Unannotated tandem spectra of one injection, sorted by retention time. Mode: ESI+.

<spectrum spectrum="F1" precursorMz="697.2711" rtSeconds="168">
<m_z>124.039 156.066 177.058 207.074 208.096 210.079 259.107 272.110 285.116 289.117 301.118 305.111 307.110 314.099 317.105 319.095 319.130 330.106 331.134 335.121 345.143 346.143 363.152 385.161 427.194 441.141 622.031 623.028</m_z>
<h>12 19 19 15 77 11 12 12 12 22 33 17 28 14 10 13 66 11 34 71 43 12 75 11 10 10 100 18</h>
</spectrum>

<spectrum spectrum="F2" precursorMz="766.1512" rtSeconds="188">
<m_z>127.037 153.018 154.023 205.051 207.030 233.041 237.038 238.046 249.042 251.052 261.038 279.048 287.057 297.061 298.066 315.072 316.075 319.040 337.052 338.058 433.110 455.100 579.046 623.104 639.066 657.089 743.121 744.115</m_z>
<h>5 100 10 5 9 12 9 4 4 5 9 15 5 19 6 66 12 16 84 7 4 9 6 13 10 8 7 4</h>
</spectrum>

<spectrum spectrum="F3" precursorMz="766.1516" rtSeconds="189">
<m_z>127.040 153.018 154.023 171.031 207.030 233.047 237.041 238.046 279.050 287.054 297.061 298.067 309.035 315.069 316.076 319.040 337.052 338.052 371.026 379.037 433.109 455.096 579.040 623.095 639.065 640.076 657.067 743.115</m_z>
<h>5 100 7 5 3 5 10 3 5 10 20 3 3 53 9 10 77 7 4 3 8 4 3 10 13 3 4 8</h>
</spectrum>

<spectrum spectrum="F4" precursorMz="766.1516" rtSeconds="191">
<m_z>127.040 153.018 154.023 233.044 237.039 287.051 297.058 309.038 315.072 316.071 319.042 337.052 338.054 433.112 455.093 561.035 579.042 615.108 621.058 623.096 624.100 629.062 639.063 640.059 657.078 725.095 743.112 744.123</m_z>
<h>5 100 6 4 13 10 16 4 42 7 9 70 7 4 5 4 4 4 4 9 4 5 9 4 7 4 11 5</h>
</spectrum>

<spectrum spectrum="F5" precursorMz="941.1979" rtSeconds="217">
<m_z>95.086 153.018 154.021 163.109 193.155 207.062 211.167 237.041 287.051 297.059 305.029 339.111 357.086 389.047 437.214 438.216 449.094 481.204 482.207 483.213 509.095</m_z>
<h>3 42 2 3 2 3 7 8 6 2 10 3 7 6 4 3 2 100 32 7 4</h>
</spectrum>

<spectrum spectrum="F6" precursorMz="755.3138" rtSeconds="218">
<m_z>109.030 153.018 204.065 242.101 287.054 289.143 315.086 315.108 319.129 333.144 368.104 369.108 371.113 387.124 400.127 401.130 402.137 431.138 520.165 534.188 535.182 566.216 567.214 598.239 600.256 622.030 623.041 753.282</m_z>
<h>12 59 21 31 36 19 13 13 12 12 18 86 14 16 31 57 14 16 13 30 14 100 53 26 18 42 18 13</h>
</spectrum>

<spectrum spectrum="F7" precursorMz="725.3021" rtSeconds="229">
<m_z>168.100 169.106 177.054 366.111 369.104 383.122 384.120 397.138 429.164 472.151 473.147 490.156 491.171 492.215 504.177 506.187 508.207 509.185 511.205 536.205 537.204 538.225 551.201 568.226 569.226 570.223 622.030 643.243</m_z>
<h>78 9 12 10 11 14 11 9 8 12 9 26 11 12 15 13 27 9 8 74 25 8 8 100 37 12 14 10</h>
</spectrum>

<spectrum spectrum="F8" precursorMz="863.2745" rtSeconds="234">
<m_z>153.016 163.072 173.095 181.011 197.128 205.123 249.077 252.132 259.094 261.099 278.084 279.052 281.078 311.104 326.138 345.096 387.130 397.165 443.131 444.131 477.239 477.830 505.182 606.242 662.293 697.148 827.235 860.391</m_z>
<h>22 3 5 3 2 3 5 3 3 3 3 4 13 3 2 3 2 3 100 33 3 3 3 3 3 3 3 3</h>
</spectrum>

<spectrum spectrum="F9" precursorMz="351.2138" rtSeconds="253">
<m_z>125.097 134.108 151.062 155.037 161.098 166.086 168.101 171.094 175.115 177.013 217.113 222.188 230.146 234.759 235.120 238.112 261.114 267.096 269.189 283.164 291.116 295.209 308.162 311.944 331.230 335.142 349.199 351.212</m_z>
<h>7 8 8 10 9 8 8 9 7 8 7 10 9 7 7 9 10 7 9 7 10 9 7 7 7 8 11 100</h>
</spectrum>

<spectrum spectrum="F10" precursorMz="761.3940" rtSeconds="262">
<m_z>103.040 123.117 165.091 193.124 205.203 207.069 221.083 235.161 239.095 267.156 271.113 275.122 283.145 285.100 285.168 291.157 309.199 324.120 368.235 381.184 460.281 461.374 478.284 501.231 501.314 502.234 599.336 761.393</m_z>
<h>1 1 2 1 1 1 1 1 1 1 1 1 1 1 1 1 1 1 1 1 2 1 2 11 1 3 1 100</h>
</spectrum>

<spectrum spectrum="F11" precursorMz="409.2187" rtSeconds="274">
<m_z>104.110 113.098 114.069 133.100 135.118 147.046 150.105 152.982 153.098 156.829 158.106 168.077 173.126 175.149 177.128 187.052 213.045 226.965 257.046 271.164 275.113 291.129 291.205 348.180 368.194 377.243 407.242 409.219</m_z>
<h>10 6 8 13 15 10 8 6 9 9 7 8 8 11 7 7 6 7 7 6 6 6 6 6 6 6 6 100</h>
</spectrum>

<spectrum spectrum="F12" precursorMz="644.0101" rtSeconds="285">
<m_z>107.089 151.072 153.015 171.124 219.102 229.085 233.155 236.136 265.075 269.996 287.057 320.227 331.184 337.118 360.976 393.155 463.820 512.135 513.145 544.169 597.285 601.173 602.028 613.161 614.171 627.193 641.339 644.014</m_z>
<h>23 30 35 19 20 22 19 36 20 18 30 23 30 30 20 22 39 100 57 45 21 20 75 21 28 28 18 22</h>
</spectrum>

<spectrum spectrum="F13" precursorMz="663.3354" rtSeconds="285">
<m_z>102.054 123.045 147.042 157.087 165.023 199.121 210.139 223.170 239.138 253.113 269.076 287.064 299.068 307.239 329.174 330.115 355.182 365.220 373.198 384.114 409.158 462.201 505.316 539.999 600.196 622.024 661.371 663.335</m_z>
<h>8 7 8 8 7 11 7 8 7 7 7 9 8 7 8 8 8 8 7 7 12 7 7 10 8 100 10 63</h>
</spectrum>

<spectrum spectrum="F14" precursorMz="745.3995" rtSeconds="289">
<m_z>95.105 103.045 151.111 159.114 175.079 187.130 195.145 201.127 241.124 261.042 285.109 287.056 316.243 351.219 356.996 426.242 436.285 462.291 463.285 485.231 486.235 494.170 501.227 555.215 565.686 701.245 743.388 745.401</m_z>
<h>2 2 2 2 2 2 2 2 2 2 2 4 2 2 2 3 4 5 2 4 4 2 9 2 3 2 3 100</h>
</spectrum>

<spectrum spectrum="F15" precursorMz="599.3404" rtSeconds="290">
<m_z>105.072 123.080 125.064 129.074 149.132 173.117 183.079 190.087 225.146 267.159 283.154 284.150 285.095 285.156 299.192 339.178 340.177 341.158 456.313 475.985 505.267 539.238 539.315 541.279 579.330 581.324 583.186 599.341</m_z>
<h>1 1 2 2 1 1 2 1 1 3 29 3 2 2 3 28 3 2 1 1 1 1 1 1 1 1 1 100</h>
</spectrum>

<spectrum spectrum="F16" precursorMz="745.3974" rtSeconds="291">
<m_z>145.054 153.021 153.090 163.041 175.042 212.157 241.125 246.155 270.180 291.133 295.171 306.097 319.069 325.200 326.996 382.014 387.089 447.265 463.297 470.210 485.233 500.560 501.231 575.715 602.321 671.004 743.405 745.396</m_z>
<h>2 6 2 2 2 2 2 2 2 2 2 2 2 2 3 2 2 2 3 2 12 2 9 2 2 2 3 100</h>
</spectrum>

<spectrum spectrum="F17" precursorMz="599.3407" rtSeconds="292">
<m_z>137.058 153.022 159.117 161.138 173.097 180.089 211.099 212.168 283.152 284.157 297.170 303.268 304.155 310.011 314.195 339.178 340.177 344.126 349.201 359.173 407.173 439.137 478.327 479.285 490.124 581.327 597.333 599.338</m_z>
<h>2 7 4 2 3 2 2 3 42 4 2 2 2 2 2 11 3 2 2 3 3 2 2 3 2 5 2 100</h>
</spectrum>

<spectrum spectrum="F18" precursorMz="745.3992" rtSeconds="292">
<m_z>97.062 125.064 145.098 175.142 181.079 209.042 219.099 245.149 246.120 257.093 263.164 267.162 286.841 311.185 316.168 317.188 381.211 393.893 434.690 456.263 463.300 485.240 501.226 572.492 587.316 622.027 637.438 745.395</m_z>
<h>6 8 8 6 6 6 6 5 6 6 7 10 6 6 7 6 6 6 6 7 6 7 9 7 5 7 6 100</h>
</spectrum>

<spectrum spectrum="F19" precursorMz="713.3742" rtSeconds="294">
<m_z>109.099 123.044 163.088 171.117 175.068 187.070 267.159 273.150 275.171 283.147 285.096 298.189 335.177 365.691 396.809 409.182 453.210 453.264 464.278 471.211 501.229 502.234 503.239 551.311 692.309 710.337 711.356 713.370</m_z>
<h>2 2 2 3 2 2 2 2 2 4 2 2 3 2 2 3 11 3 2 2 5 3 2 2 2 2 5 100</h>
</spectrum>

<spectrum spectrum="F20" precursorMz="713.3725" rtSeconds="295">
<m_z>121.103 137.061 175.077 229.145 243.086 269.183 270.180 277.057 283.137 287.137 299.127 306.128 307.099 325.119 339.128 346.998 351.242 453.215 462.286 485.217 501.232 502.236 503.222 510.183 551.321 626.339 711.356 713.372</m_z>
<h>2 2 1 2 2 3 1 2 2 1 2 2 2 2 2 1 1 7 1 2 12 3 1 1 2 1 7 100</h>
</spectrum>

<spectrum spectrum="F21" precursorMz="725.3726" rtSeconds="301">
<m_z>109.030 116.010 133.099 167.106 171.123 179.148 206.163 211.156 217.117 229.123 318.167 342.219 358.217 409.160 459.062 466.203 501.220 540.988 551.512 602.006 605.310 622.026 647.292 665.291 696.320 706.951 723.387 725.370</m_z>
<h>8 6 7 6 7 6 6 6 7 6 6 6 6 11 6 8 8 6 8 10 6 8 6 6 7 7 10 100</h>
</spectrum>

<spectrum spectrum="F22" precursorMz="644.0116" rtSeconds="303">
<m_z>107.080 109.101 133.099 153.017 178.071 181.133 191.186 193.123 203.189 233.154 270.170 301.126 303.049 342.980 353.035 359.242 433.289 455.973 456.146 458.285 465.334 539.996 557.316 602.020 603.033 604.037 622.040 644.008</m_z>
<h>28 24 33 60 25 24 27 27 25 24 24 41 24 22 24 23 28 27 23 26 22 28 28 69 29 29 23 100</h>
</spectrum>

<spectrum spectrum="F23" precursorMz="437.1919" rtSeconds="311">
<m_z>95.086 119.090 143.090 145.101 147.114 159.114 161.097 165.128 175.150 181.113 192.076 193.122 199.144 205.146 206.151 221.133 228.062 247.086 250.125 275.175 283.091 293.192 317.993 330.268 341.248 349.170 421.308 437.189</m_z>
<h>10 15 9 21 9 8 8 8 8 9 9 10 8 8 10 9 16 13 9 11 10 12 10 9 9 20 8 100</h>
</spectrum>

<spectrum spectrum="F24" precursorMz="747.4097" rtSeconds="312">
<m_z>153.014 233.043 251.183 287.056 323.116 333.208 358.175 402.192 423.233 437.193 438.195 439.206 747.403</m_z>
<h>3 2 3 3 2 4 3 3 12 100 27 3 3</h>
</spectrum>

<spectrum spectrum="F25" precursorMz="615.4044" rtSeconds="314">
<m_z>109.102 121.104 131.084 133.109 135.114 145.104 163.114 165.089 171.115 173.130 181.097 195.114 203.144 234.166 243.137 271.151 274.136 283.018 285.184 286.192 287.201 301.199 335.259 336.260 523.347 524.343 613.352 615.408</m_z>
<h>15 8 18 8 9 8 11 12 20 8 7 9 10 15 12 7 7 84 7 8 13 7 100 31 13 16 8 41</h>
</spectrum>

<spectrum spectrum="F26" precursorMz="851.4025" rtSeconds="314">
<m_z>176.064 185.037 212.180 229.146 249.116 281.176 282.176 341.097 342.223 353.159 406.916 434.221 466.182 467.301 481.302 487.307 488.309 493.277 573.483 574.512 575.507 627.260 628.268 629.268 644.006 795.421 849.477 851.404</m_z>
<h>3 3 3 4 3 3 4 3 3 2 3 3 2 3 3 8 7 4 6 4 4 13 9 3 3 3 3 100</h>
</spectrum>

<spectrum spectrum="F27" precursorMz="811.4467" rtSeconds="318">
<m_z>96.057 147.122 151.118 181.123 199.129 221.068 267.151 269.186 277.149 313.275 327.188 350.203 379.289 425.142 499.345 501.231 539.169 540.778 549.279 551.279 625.255 644.043 721.385 729.376 751.306 796.446 809.415 811.449</m_z>
<h>4 3 3 4 3 3 3 4 3 5 3 3 3 4 4 4 3 3 3 7 3 3 3 3 4 3 20 100</h>
</spectrum>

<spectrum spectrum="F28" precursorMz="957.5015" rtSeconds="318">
<m_z>105.068 125.135 135.080 153.020 171.128 185.135 229.156 275.194 278.205 301.119 427.185 433.119 438.291 473.713 485.256 523.292 530.161 592.750 595.202 607.857 713.325 727.280 868.481 953.494 954.490 955.404 955.498 957.497</m_z>
<h>8 8 9 6 7 6 7 6 9 7 8 6 6 7 6 6 8 6 6 6 10 6 8 7 10 7 14 100</h>
</spectrum>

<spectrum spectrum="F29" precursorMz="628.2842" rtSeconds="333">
<m_z>95.089 149.134 173.088 184.100 187.133 189.121 205.151 259.139 291.041 343.170 349.169 382.101 403.677 439.300 493.216 507.234 508.268 538.206 539.187 567.261 568.261 569.269 609.372 625.028 626.055 626.260 626.303 628.281</m_z>
<h>7 9 6 7 7 7 7 7 7 6 9 7 6 8 11 12 9 8 6 36 13 9 6 6 9 9 7 100</h>
</spectrum>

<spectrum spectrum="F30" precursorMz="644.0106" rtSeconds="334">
<m_z>130.066 145.098 149.061 153.017 154.081 167.110 173.125 247.125 278.194 304.101 317.152 334.195 365.912 388.161 422.188 434.006 461.155 479.241 533.273 535.228 567.265 595.254 596.258 597.260 602.024 626.251 641.274 644.015</m_z>
<h>3 4 4 4 3 4 3 4 3 3 3 3 3 3 3 3 3 2 3 5 3 100 33 12 3 3 3 9</h>
</spectrum>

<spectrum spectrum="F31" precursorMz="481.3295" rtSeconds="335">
<m_z>109.068 119.087 126.055 129.050 132.080 135.081 147.078 148.120 151.107 171.118 175.118 175.145 184.074 190.887 193.148 194.127 205.084 215.024 227.120 247.131 266.162 306.281 311.246 324.170 341.238 381.297 387.252 481.325</m_z>
<h>6 6 6 8 12 6 8 6 6 6 5 6 12 7 5 7 6 7 7 7 7 15 6 7 6 7 6 100</h>
</spectrum>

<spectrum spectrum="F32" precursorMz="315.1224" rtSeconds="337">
<m_z>95.049 99.045 105.033 111.077 124.120 133.977 137.094 143.098 148.909 149.059 150.062 151.017 151.063 155.124 166.092 171.127 182.128 201.165 207.114 208.059 225.047 230.072 249.082 275.121 287.239 295.228 297.105 313.332</m_z>
<h>4 4 69 4 4 4 9 7 3 100 17 3 4 3 3 4 4 3 4 3 3 3 3 4 3 3 3 3</h>
</spectrum>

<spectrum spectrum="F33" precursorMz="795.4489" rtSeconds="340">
<m_z>107.089 119.087 167.084 297.180 314.275 315.108 319.083 331.197 333.209 334.173 335.220 337.106 357.202 485.232 486.236 501.231 502.235 504.235 535.284 536.287 544.365 551.290 707.518 710.373 739.304 792.413 793.424 795.449</m_z>
<h>2 2 1 3 1 2 1 1 2 2 2 3 2 1 2 7 4 1 3 2 2 2 2 1 1 2 4 100</h>
</spectrum>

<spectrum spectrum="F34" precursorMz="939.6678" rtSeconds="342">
<m_z>147.115 149.088 169.129 185.133 335.249 364.143 416.207 479.313 480.326 481.126 481.326 482.331 483.334 487.832 499.337 501.353 503.355 509.317 512.330 522.362 556.185 629.214 631.230 661.304 666.871 935.479 936.469 937.500</m_z>
<h>2 2 4 3 5 2 2 4 3 2 100 31 5 3 5 6 2 3 2 2 3 6 3 3 2 4 11 8</h>
</spectrum>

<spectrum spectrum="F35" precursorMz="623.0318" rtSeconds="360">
<m_z>267.942 269.939 274.931 287.946 289.943 291.940 331.952 349.969 351.957 353.954 373.964 393.968 395.965 413.974 415.972 455.989 457.980 475.991 476.991 477.989 478.989 540.007 541.007 558.018 559.012 623.031</m_z>
<h>4 5 4 5 6 4 9 4 9 4 4 25 4 12 14 23 5 21 4 31 5 87 9 27 4 100</h>
</spectrum>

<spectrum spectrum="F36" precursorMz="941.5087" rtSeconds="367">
<m_z>175.144 183.111 189.134 259.167 261.224 267.158 268.159 269.157 335.258 336.257 461.296 528.378 545.389 546.388 556.194 557.202 558.199 629.224 630.227 631.217 662.260 663.237 663.274 681.351 779.463 867.478 939.525 941.509</m_z>
<h>2 2 2 2 4 4 5 3 7 3 2 5 2 3 10 3 2 15 5 5 4 2 3 4 3 2 8 100</h>
</spectrum>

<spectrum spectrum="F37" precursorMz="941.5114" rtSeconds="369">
<m_z>189.156 193.119 267.160 268.163 335.253 336.266 337.266 454.225 454.714 483.347 528.381 529.376 545.391 546.384 547.380 556.205 557.201 574.202 575.202 629.220 630.236 631.232 663.278 664.279 681.346 867.463 939.519 941.510</m_z>
<h>2 2 5 3 5 4 3 1 1 1 3 2 2 3 1 2 1 2 1 8 4 3 5 2 1 1 4 100</h>
</spectrum>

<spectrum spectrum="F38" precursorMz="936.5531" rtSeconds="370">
<m_z>123.119 193.120 227.125 249.147 261.223 267.160 268.172 305.024 327.143 335.258 336.258 411.255 454.333 503.343 527.378 528.374 545.389 546.393 556.194 557.186 629.224 630.231 642.420 653.422 661.265 661.866 662.256 933.514</m_z>
<h>9 9 7 7 15 100 17 9 7 52 9 7 8 9 32 8 46 14 13 8 56 15 8 7 8 7 7 10</h>
</spectrum>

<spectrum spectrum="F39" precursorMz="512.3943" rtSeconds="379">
<m_z>95.083 102.093 109.102 123.116 124.124 184.074 233.192 234.153 239.235 241.147 255.093 255.232 256.228 257.240 263.126 273.198 275.254 280.150 284.127 312.289 313.293 314.296 315.300 339.304 366.177 419.269 465.266 512.389</m_z>
<h>2 3 3 6 4 13 9 2 4 5 2 40 3 3 3 2 2 5 3 100 17 3 3 4 3 2 3 12</h>
</spectrum>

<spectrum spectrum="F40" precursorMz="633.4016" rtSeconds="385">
<m_z>105.069 119.081 121.100 135.079 145.100 147.117 157.099 161.096 173.130 177.049 181.082 181.122 183.117 189.128 197.127 198.136 211.114 217.120 217.159 287.195 296.211 333.209 339.179 361.245 515.331 519.393 631.349 633.399</m_z>
<h>11 12 8 15 13 10 13 7 18 8 7 8 11 7 8 8 7 8 8 8 7 8 14 8 8 9 10 100</h>
</spectrum>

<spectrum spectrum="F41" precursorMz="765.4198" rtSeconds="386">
<m_z>95.088 119.086 145.109 157.098 165.123 184.071 193.121 195.004 211.133 227.131 239.236 249.154 272.135 281.135 313.269 335.263 457.212 485.193 505.388 506.394 507.404 508.399 574.485 575.493 576.492 577.511 763.422 765.430</m_z>
<h>5 7 3 3 6 4 17 4 4 4 18 4 3 3 9 3 3 4 100 33 6 3 3 3 3 15 14 8</h>
</spectrum>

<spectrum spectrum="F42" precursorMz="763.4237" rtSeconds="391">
<m_z>109.101 121.101 163.145 181.121 202.103 209.179 249.107 283.155 294.680 302.142 313.269 317.158 335.259 337.276 339.285 519.287 520.281 521.391 573.479 575.505 576.504 577.519 723.585 745.410 746.467 761.410 761.458 763.425</m_z>
<h>10 10 7 6 6 9 9 15 6 7 9 7 8 9 7 16 9 7 6 15 9 7 7 11 6 16 7 100</h>
</spectrum>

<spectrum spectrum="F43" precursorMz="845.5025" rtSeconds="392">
<m_z>135.109 163.108 188.132 235.128 263.166 265.163 267.160 283.016 309.172 313.273 314.282 373.191 377.271 405.264 431.220 463.332 477.282 514.380 535.277 536.298 547.366 552.283 573.489 585.470 602.364 683.448 843.492 845.506</m_z>
<h>3 4 3 4 4 3 3 4 3 16 3 3 4 4 3 3 3 3 3 7 3 3 7 3 4 3 11 100</h>
</spectrum>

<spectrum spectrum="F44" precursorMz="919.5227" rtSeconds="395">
<m_z>95.088 153.018 187.129 193.119 267.159 268.162 269.166 301.201 313.269 314.283 335.260 336.260 468.243 483.371 503.374 504.377 505.371 506.384 517.395 524.402 529.392 561.413 562.414 659.361 660.370 663.286 917.495 919.523</m_z>
<h>1 2 1 1 8 6 2 2 4 4 5 1 1 2 12 5 1 4 1 1 2 10 3 3 2 2 2 100</h>
</spectrum>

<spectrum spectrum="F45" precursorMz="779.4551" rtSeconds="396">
<m_z>97.031 184.074 267.158 268.162 283.152 317.176 335.183 335.257 336.267 391.210 501.230 502.239 519.291 520.294 521.299 528.377 546.391 617.409 777.435 779.455</m_z>
<h>1 3 1 1 2 1 1 3 1 1 4 1 9 3 1 1 1 1 1 100</h>
</spectrum>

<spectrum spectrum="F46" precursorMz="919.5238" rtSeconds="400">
<m_z>149.131 193.121 239.237 267.157 268.163 269.171 301.137 313.274 314.276 315.138 315.278 324.118 405.231 469.260 490.292 503.368 505.385 506.391 507.393 561.415 659.361 660.357 663.279 664.286 665.294 757.471 917.502 919.525</m_z>
<h>1 2 1 10 6 1 1 9 5 1 1 1 1 1 1 2 3 5 2 1 1 1 5 2 1 1 1 100</h>
</spectrum>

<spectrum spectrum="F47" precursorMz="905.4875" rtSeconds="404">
<m_z>106.076 147.113 207.139 267.158 279.232 281.171 282.173 335.256 336.263 339.290 393.231 431.256 432.255 531.406 538.255 541.392 542.391 543.400 565.251 625.280 627.266 681.351 831.467 885.570 902.515 903.488 903.581 905.486</m_z>
<h>2 2 3 3 1 3 2 5 1 2 1 6 1 2 2 6 6 2 2 3 8 4 1 2 3 5 2 100</h>
</spectrum>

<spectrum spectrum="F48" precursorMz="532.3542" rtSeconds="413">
<m_z>136.052 137.063 159.120 162.131 171.108 191.176 199.157 203.144 206.023 263.046 289.170 319.112 320.108 336.252 339.145 375.170 376.174 393.172 417.370 431.233 432.242 433.237 487.262 487.296 497.394 515.337 529.325 530.341</m_z>
<h>6 7 10 7 7 7 6 6 6 12 6 32 9 7 7 100 19 7 7 45 12 11 8 17 7 11 7 10</h>
</spectrum>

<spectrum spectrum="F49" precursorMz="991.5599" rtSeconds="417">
<m_z>101.025 187.148 261.224 269.170 275.207 335.258 336.260 349.239 350.235 365.172 425.193 497.321 509.286 513.354 515.366 516.389 529.385 530.393 531.390 639.402 681.344 682.361 932.536 987.562 988.564 989.552 989.595 991.560</m_z>
<h>1 2 2 2 2 4 6 2 5 2 1 2 2 3 1 1 2 2 1 1 5 3 2 2 1 3 3 100</h>
</spectrum>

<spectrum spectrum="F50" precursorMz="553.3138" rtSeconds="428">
<m_z>100.059 109.105 125.056 146.096 155.082 174.092 184.076 196.119 201.146 215.142 223.140 225.164 233.067 239.235 265.152 266.139 305.147 317.182 320.190 339.122 354.335 363.250 418.201 459.372 550.289 551.337 551.503 553.309</m_z>
<h>6 5 5 5 5 5 5 6 6 5 5 5 5 9 5 5 5 6 5 5 25 5 6 8 6 5 14 100</h>
</spectrum>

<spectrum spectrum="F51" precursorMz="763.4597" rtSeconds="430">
<m_z>95.088 119.084 131.088 184.073 185.075 187.135 197.132 201.168 265.253 267.156 284.162 301.198 313.273 335.257 336.264 485.232 486.239 503.370 504.385 505.380 519.294 520.298 521.283 562.408 573.482 575.504 577.519 763.461</m_z>
<h>1 1 1 5 1 1 1 1 1 2 1 1 1 2 1 6 3 2 2 2 11 4 1 1 1 2 3 100</h>
</spectrum>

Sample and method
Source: Acer (maple)
Mass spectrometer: maXis
Study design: Deconstruction of a lab-maintained Atta texana fungus garden into maple leaves, garden layers (top to bottom) and trash sections to map molecular changes as plant substrate is predigested. Extracts were profiled by LC-MS/MS.
Material: maple leaves
Method: maXis Q-TOF, C18, positive ESI
Extract: DCM:MeOH 2:1
Study: 3DAtta texana fungus garden
